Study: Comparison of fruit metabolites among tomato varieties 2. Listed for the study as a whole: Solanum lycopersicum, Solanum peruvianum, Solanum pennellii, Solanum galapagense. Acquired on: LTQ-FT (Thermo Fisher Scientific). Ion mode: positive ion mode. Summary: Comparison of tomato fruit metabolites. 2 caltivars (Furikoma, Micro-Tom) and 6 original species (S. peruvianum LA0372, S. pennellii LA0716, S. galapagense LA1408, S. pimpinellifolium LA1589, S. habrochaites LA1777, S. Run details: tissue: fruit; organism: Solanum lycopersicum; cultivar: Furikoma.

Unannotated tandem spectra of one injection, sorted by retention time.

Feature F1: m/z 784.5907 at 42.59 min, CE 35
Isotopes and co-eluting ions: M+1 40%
**over 10%** 741.323 712.281 643.666 600.359 560.024 520.353 516.459 505.392 504.563 503.419 502.297
**up to 10%** 742.843 522.340 478.121

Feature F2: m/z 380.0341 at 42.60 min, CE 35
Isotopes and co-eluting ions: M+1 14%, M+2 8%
**over 10%** 311.939

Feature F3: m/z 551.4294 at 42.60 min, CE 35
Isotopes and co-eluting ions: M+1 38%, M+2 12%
**over 10%** 533.422 495.466 494.833 471.338 453.436 429.379 411.414 385.066 349.170 324.299 265.151 237.273 223.252 211.185

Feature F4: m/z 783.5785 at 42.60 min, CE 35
**over 10%** 737.397 734.239 680.048 641.362 599.621 576.737 554.060 521.494 504.274 503.429 502.317 319.265
**up to 10%** 763.402 455.171

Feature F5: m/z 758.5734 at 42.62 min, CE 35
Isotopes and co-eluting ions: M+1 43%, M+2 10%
**over 10%** 573.350 502.446 496.471 478.295 394.966
**up to 10%** 617.627 603.334 520.489 468.352

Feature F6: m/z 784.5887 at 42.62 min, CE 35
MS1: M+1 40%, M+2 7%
**over 10%** 686.613 672.353 649.252 643.399 601.617 522.407 521.338 520.325 504.445 503.503 502.543 479.465 443.307 387.039

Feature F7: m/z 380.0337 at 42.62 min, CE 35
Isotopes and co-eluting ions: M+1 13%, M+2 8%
**over 10%** 311.943

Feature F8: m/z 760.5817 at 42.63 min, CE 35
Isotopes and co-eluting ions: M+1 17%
**over 10%** 575.466 455.340
**up to 10%** 735.197 622.489 595.362 534.301 504.588 502.412 498.072 497.103 480.170 456.263 433.298

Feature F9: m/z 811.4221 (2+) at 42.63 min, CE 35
**over 10%** 1165.562 788.281 737.464 736.768 722.758 680.927 680.175 666.202
**up to 10%** 1222.509 1164.518 1066.501 793.727 789.040 728.107

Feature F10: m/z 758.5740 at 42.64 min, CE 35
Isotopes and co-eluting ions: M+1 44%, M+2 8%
**over 10%** 669.208 575.362 573.843 553.563 502.321 496.331 478.566
**up to 10%** 740.199 730.039 519.959 488.541 455.424 422.199

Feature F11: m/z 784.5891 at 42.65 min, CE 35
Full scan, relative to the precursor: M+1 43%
**over 10%** 725.890 697.213 643.801 522.564 520.369 504.382 502.560
**up to 10%** 767.195 758.683 601.498 521.500 446.546

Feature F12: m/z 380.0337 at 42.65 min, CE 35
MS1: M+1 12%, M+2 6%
**over 10%** 311.923

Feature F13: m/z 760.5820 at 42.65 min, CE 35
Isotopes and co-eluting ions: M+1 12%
**over 10%** 742.031 575.489 503.367 479.503 455.157
**up to 10%** 735.405 719.912 638.329 619.650 577.284 547.079 502.558 498.491 497.258

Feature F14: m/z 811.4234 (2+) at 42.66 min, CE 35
**over 10%** 1165.466 788.466 737.500 736.779 722.820 681.035 680.218 666.197
**up to 10%** 1222.493 1166.458 1164.396 1066.490 793.609 728.193

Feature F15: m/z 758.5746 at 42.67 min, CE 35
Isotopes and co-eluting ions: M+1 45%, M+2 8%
**over 10%** 617.688 575.438 502.845 502.087 496.454 478.329 471.253 264.069
**up to 10%** 682.804 520.033

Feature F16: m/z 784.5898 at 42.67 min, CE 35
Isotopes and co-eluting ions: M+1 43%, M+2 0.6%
**over 10%** 710.899 615.557 601.651 589.805 553.390 522.578 520.460 504.492 503.860 502.301 500.806
**up to 10%** 767.289 686.728 338.359

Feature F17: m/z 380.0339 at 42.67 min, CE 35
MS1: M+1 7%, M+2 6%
**over 10%** 311.955

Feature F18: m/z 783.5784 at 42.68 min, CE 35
**over 10%** 723.547 687.995 655.603 620.833 600.495 559.316 528.172 521.425 520.442 503.519 502.413 478.397 444.369 319.168

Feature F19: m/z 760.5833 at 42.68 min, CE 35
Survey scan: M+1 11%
**over 10%** 742.538 575.518 456.319
**up to 10%** 730.300 620.446 548.469 503.608 502.995 499.231 498.374 497.398 478.520 455.468 428.298

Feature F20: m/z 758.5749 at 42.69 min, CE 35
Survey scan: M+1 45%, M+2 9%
**over 10%** 575.464 502.259 496.492 478.240
**up to 10%** 727.925 627.020 617.690 573.085

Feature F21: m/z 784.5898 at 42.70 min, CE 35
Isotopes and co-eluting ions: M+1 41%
**over 10%** 741.657 740.597 727.568 643.713 599.371 549.561 522.339 520.373 505.549 504.579 503.866 502.440

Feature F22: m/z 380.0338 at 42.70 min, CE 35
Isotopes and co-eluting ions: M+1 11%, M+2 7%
**over 10%** 311.941

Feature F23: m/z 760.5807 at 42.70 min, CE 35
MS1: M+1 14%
**over 10%** 702.807 575.509 504.484 497.658
**up to 10%** 736.288 734.959 662.629 547.413 522.347 503.240 502.297 498.363 455.381 421.341

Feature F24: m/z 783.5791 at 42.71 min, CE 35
**over 10%** 766.457 603.310 521.358 520.362 503.518 502.333 478.183
**up to 10%** 727.214 723.775 600.197 504.533 501.273 456.761 443.247

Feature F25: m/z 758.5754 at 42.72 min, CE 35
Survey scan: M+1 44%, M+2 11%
**over 10%** 734.811 618.020 502.395 496.350 478.222
**up to 10%** 683.451 600.673 520.419 281.254

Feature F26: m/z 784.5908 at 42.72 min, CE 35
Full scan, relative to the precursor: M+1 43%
**over 10%** 750.434 725.373 643.359 601.664 599.744 522.318 521.580 520.448 506.396 504.336 503.183 502.235 470.786 455.311

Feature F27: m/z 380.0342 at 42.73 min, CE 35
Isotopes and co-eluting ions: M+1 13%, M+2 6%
**over 10%** 311.938

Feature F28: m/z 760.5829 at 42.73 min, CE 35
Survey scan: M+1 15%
**over 10%** 712.485 575.494 553.520
**up to 10%** 742.976 742.077 737.098 735.210 710.809 618.448 601.567 503.461 498.150 478.406 443.437

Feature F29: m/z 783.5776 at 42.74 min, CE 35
**over 10%** 732.451 588.951 558.872 553.460 521.480 503.417 502.426
**up to 10%** 742.993 600.557 547.383 512.355 504.395 473.043 455.345

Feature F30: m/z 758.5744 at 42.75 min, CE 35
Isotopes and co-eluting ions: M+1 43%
**over 10%** 660.518 575.749 573.308 520.195 502.386 496.364 478.700 353.175

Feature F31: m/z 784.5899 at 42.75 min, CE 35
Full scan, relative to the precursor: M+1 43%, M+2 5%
**over 10%** 707.560 601.653 522.131 520.245 504.329 503.477 502.438 487.420
**up to 10%** 764.134 604.467 387.148

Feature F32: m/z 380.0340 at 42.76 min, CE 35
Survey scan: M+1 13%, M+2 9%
**over 10%** 311.943

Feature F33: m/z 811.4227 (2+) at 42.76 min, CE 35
**over 10%** 1165.529 793.540 788.411 736.923 723.108 681.009 680.252 666.122
**up to 10%** 1222.518 1166.483 1164.649 1066.441 789.117 737.897

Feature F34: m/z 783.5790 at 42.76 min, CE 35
**over 10%** 562.339 558.585 520.237 503.322 502.316 483.771 306.671
**up to 10%** 724.531 691.786 685.554 669.294 651.177 521.411 485.918

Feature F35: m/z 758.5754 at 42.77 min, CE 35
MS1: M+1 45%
**over 10%** 740.536 660.385 502.448 496.340 478.410
**up to 10%** 712.191 575.458 520.167 504.789 446.073

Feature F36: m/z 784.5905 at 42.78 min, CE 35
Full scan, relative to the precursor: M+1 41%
**over 10%** 766.666 554.307 522.606 521.898 520.409 504.855 504.106 502.386 442.507
**up to 10%** 738.330 600.422 599.671 492.155 319.255

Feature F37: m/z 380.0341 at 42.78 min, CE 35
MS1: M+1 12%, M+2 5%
**over 10%** 311.900

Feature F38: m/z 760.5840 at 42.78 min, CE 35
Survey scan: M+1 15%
**over 10%** 736.527 735.862 735.111 619.427 575.555 553.430 504.391 479.283 455.190
**up to 10%** 503.547 498.171 497.169 496.433 480.684

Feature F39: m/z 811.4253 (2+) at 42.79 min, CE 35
**over 10%** 1165.574 788.510 737.492 736.796 722.924 681.024 680.249 666.201
**up to 10%** 1222.568 1164.564 1066.445 794.135 793.258 667.016

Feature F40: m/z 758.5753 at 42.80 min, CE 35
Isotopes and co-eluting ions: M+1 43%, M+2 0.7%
**over 10%** 575.655 502.479 496.365 478.526
**up to 10%** 595.295 574.661 453.053

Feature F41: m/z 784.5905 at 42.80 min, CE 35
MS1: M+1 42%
**over 10%** 724.669 656.348 643.552 601.584 522.333 520.477 504.440 503.586 502.440 461.985 443.199 375.412
**up to 10%** 767.481 445.344

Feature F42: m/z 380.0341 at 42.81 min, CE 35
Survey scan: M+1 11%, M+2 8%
**over 10%** 311.989

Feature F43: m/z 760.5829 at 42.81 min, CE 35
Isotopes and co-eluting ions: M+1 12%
**over 10%** 735.272 575.327 502.096 498.346 480.533 456.337
**up to 10%** 742.156 611.904 529.262 522.669 504.273 497.446 479.337 472.538

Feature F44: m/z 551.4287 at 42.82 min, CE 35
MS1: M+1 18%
**over 10%** 533.434 495.378 453.390 429.480 411.319 398.423 397.432 373.351 359.363 345.303 324.337 265.309 197.148 171.155

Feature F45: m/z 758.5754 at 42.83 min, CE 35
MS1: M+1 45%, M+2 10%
**over 10%** 573.467 520.351 502.278 496.367 478.544 453.029
**up to 10%** 618.451 575.753

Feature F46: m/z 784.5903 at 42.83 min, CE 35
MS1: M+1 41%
**over 10%** 686.504 643.371 601.342 576.699 528.371 522.352 520.372 503.868 502.348 443.481
**up to 10%** 671.579 600.166 479.984 264.270

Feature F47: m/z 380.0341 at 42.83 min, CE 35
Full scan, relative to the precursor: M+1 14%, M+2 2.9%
**over 10%** 311.941

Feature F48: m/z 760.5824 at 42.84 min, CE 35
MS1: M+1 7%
**over 10%** 575.524 504.291 497.418
**up to 10%** 742.160 564.221 549.343 547.427 503.385 498.325 496.668 479.466 471.412 455.376 373.100

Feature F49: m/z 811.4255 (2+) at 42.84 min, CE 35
**over 10%** 1165.536 788.334 736.937 680.363 666.229
**up to 10%** 1222.560 1166.527 1164.568 1066.491 793.573 789.040 737.979 728.180 722.801

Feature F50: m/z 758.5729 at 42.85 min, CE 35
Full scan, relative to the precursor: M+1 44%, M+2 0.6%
**over 10%** 722.118 629.804 502.424 496.375 478.451
**up to 10%** 609.206 575.288 573.670 422.452

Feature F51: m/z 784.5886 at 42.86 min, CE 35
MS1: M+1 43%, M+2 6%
**over 10%** 708.154 694.329 614.462 522.320 520.402 504.517 503.389 502.292
**up to 10%** 766.568 618.631 609.173 601.650 600.648 578.276

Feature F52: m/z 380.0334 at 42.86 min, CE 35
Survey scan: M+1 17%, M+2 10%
**over 10%** 311.961

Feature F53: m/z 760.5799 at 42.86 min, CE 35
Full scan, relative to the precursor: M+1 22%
**over 10%** 733.373 603.575 575.302 553.758 522.287 507.310 504.404 503.283 502.320 497.570 496.390 480.554 455.112 402.241

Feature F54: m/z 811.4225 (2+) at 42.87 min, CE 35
**over 10%** 1165.509 788.469 737.629 736.826 723.026 681.058 680.302 666.408
**up to 10%** 1222.603 1164.480 1066.424 995.428 794.311 793.665

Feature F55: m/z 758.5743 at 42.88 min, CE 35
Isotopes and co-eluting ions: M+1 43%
**over 10%** 733.546 659.541 575.813 574.949 502.291 496.506 478.552
**up to 10%** 704.974 573.655 520.513

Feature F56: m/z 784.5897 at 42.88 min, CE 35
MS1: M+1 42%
**over 10%** 739.481 672.267 656.296 601.601 599.702 568.555 522.471 520.348 504.370 503.405 502.305 500.219 319.328
**up to 10%** 756.554

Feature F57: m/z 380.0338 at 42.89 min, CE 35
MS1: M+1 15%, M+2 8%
**over 10%** 311.919

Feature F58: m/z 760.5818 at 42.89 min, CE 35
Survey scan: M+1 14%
**over 10%** 575.556 504.221 503.464 502.260 497.491 496.401 350.242
**up to 10%** 735.903 577.463 547.637 480.471 479.316 408.682 333.130

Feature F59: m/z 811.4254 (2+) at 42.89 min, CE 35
**over 10%** 1165.502 788.479 736.907 680.274 666.163
**up to 10%** 1222.546 1166.561 1164.444 1066.452 793.946 737.890 727.855 722.835 681.047

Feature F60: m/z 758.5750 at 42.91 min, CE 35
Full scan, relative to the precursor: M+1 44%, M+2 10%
**over 10%** 617.213 575.322 520.242 502.300 496.337 478.485
**up to 10%** 740.289 714.224 446.308

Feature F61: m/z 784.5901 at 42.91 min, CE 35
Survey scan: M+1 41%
**over 10%** 751.819 741.543 694.235 601.555 558.995 542.688 522.093 520.404 516.103 504.313 503.452 502.401
**up to 10%** 672.451 333.337

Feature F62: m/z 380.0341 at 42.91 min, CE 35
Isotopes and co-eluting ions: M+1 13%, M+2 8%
**over 10%** 311.956

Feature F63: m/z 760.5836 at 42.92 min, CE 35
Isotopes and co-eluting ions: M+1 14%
**over 10%** 743.424 620.826 619.437 588.419 575.357 554.396 547.191 504.550 498.559 497.310 480.310 479.440 455.289
**up to 10%** 503.266

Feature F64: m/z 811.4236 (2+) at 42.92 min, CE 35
**over 10%** 1165.508 788.562 737.020 722.909 680.429 666.481
**up to 10%** 1222.619 1166.453 1164.571 1066.391 1065.472 793.942 736.313 727.978

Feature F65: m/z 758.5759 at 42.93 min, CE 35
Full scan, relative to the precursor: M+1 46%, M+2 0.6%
**over 10%** 575.551 502.208 496.449 478.250
**up to 10%** 733.257 573.252 519.821

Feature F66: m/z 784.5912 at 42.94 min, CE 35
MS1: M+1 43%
**over 10%** 636.666 633.944 598.516 520.406 504.564 503.595 502.449 416.387 405.255
**up to 10%** 766.461 672.823 649.678 599.600 387.187

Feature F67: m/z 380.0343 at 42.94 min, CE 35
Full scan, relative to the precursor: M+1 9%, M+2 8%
**over 10%** 311.914

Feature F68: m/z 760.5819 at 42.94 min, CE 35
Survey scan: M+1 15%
**over 10%** 738.203 735.267 701.082 619.143 575.514 547.356 504.443 503.393 502.193 498.610 497.396 480.557 313.094
**up to 10%** 455.328

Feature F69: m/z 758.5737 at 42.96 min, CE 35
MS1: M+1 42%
**over 10%** 600.255 502.474 496.174 478.310
**up to 10%** 496.787

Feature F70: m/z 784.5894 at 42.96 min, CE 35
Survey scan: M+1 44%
**over 10%** 755.919 727.800 709.918 656.289 643.530 601.579 522.350 520.351 504.361 502.418 500.321 421.283
**up to 10%** 686.976 503.475

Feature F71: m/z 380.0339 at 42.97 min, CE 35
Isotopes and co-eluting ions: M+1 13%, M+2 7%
**over 10%** 311.955

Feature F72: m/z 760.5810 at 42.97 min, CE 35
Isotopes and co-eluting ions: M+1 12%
**over 10%** 742.300 735.930 575.475 503.200 498.183 496.519 479.340
**up to 10%** 735.032 704.515 684.231 641.262 577.462 504.514 407.231

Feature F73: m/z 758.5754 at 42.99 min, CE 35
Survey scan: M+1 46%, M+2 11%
**over 10%** 502.440 496.387 478.496 355.110
**up to 10%** 739.784 617.736 575.085 573.412 520.400

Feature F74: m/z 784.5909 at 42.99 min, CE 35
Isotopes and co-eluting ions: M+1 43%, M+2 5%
**over 10%** 766.499 753.896 656.074 643.484 601.737 522.432 520.391 504.255 502.431 462.951
**up to 10%** 739.537 505.550 387.110 339.733

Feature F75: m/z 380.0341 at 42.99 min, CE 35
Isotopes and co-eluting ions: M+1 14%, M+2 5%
**over 10%** 311.964

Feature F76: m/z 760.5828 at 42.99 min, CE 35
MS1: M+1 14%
**over 10%** 619.936 599.926 588.577 577.649 575.432 522.856 521.048 504.379 503.248 498.310 497.215 496.302 480.331 479.301

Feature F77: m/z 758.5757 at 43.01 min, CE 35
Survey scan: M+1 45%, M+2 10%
**over 10%** 735.143 617.662 502.486 501.327 496.213 478.308 462.509
**up to 10%** 573.339 326.989

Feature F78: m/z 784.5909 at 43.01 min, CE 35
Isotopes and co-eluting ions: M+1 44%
**over 10%** 767.367 643.589 642.101 553.397 522.595 520.643 519.994 504.490 503.420 502.396 446.119
**up to 10%** 599.414 500.399

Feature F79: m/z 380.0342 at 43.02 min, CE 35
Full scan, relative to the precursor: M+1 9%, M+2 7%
**over 10%** 311.978

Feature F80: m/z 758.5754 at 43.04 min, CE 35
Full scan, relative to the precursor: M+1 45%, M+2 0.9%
**over 10%** 733.424 520.174 502.374 496.532 478.159 455.067 336.406
**up to 10%** 575.866 504.379 399.142 325.388

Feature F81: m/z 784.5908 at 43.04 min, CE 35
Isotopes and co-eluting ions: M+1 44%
**over 10%** 522.406 520.329 504.344 502.352
**up to 10%** 599.532 577.602 462.729 380.026

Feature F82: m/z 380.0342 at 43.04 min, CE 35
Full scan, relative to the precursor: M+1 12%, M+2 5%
**over 10%** 311.969

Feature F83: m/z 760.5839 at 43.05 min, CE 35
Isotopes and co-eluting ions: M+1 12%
**over 10%** 575.472 504.248 497.557 480.277 455.117
**up to 10%** 649.561 616.231 599.516 522.080 503.518 502.438 472.996 457.272 330.972

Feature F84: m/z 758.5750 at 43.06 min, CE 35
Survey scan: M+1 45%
**over 10%** 669.208 588.124 575.570 502.478 496.247 478.988 478.361 325.237
**up to 10%** 232.286

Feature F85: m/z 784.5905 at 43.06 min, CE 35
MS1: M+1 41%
**over 10%** 679.610 656.463 642.602 631.747 601.400 522.201 520.317 504.495 503.381 502.423 479.233
**up to 10%** 643.655 500.317 319.128

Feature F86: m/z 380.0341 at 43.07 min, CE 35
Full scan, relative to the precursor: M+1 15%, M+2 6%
**over 10%** 311.903

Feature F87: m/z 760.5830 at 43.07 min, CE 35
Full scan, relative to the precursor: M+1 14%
**over 10%** 742.276 736.221 728.665 662.642 576.013 575.403 547.129 504.606 503.585 498.275 497.357 480.384 455.092 449.202

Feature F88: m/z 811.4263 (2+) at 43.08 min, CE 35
**over 10%** 1222.496 1165.545 1164.529 788.484 737.480 736.735 722.801 680.914 680.195 666.338
**up to 10%** 1066.472 794.049 793.273 723.480

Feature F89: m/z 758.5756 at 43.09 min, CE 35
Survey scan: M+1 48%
**over 10%** 740.176 723.281 617.559 502.270 496.208 478.401
**up to 10%** 575.449 281.122

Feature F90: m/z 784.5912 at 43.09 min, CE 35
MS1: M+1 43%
**over 10%** 766.068 520.176 504.360 502.445 478.525 445.333 387.463
**up to 10%** 644.895 643.879 600.323 522.321 505.115 503.060 488.500

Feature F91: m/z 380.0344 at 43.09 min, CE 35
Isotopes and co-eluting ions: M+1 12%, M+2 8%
**over 10%** 311.972
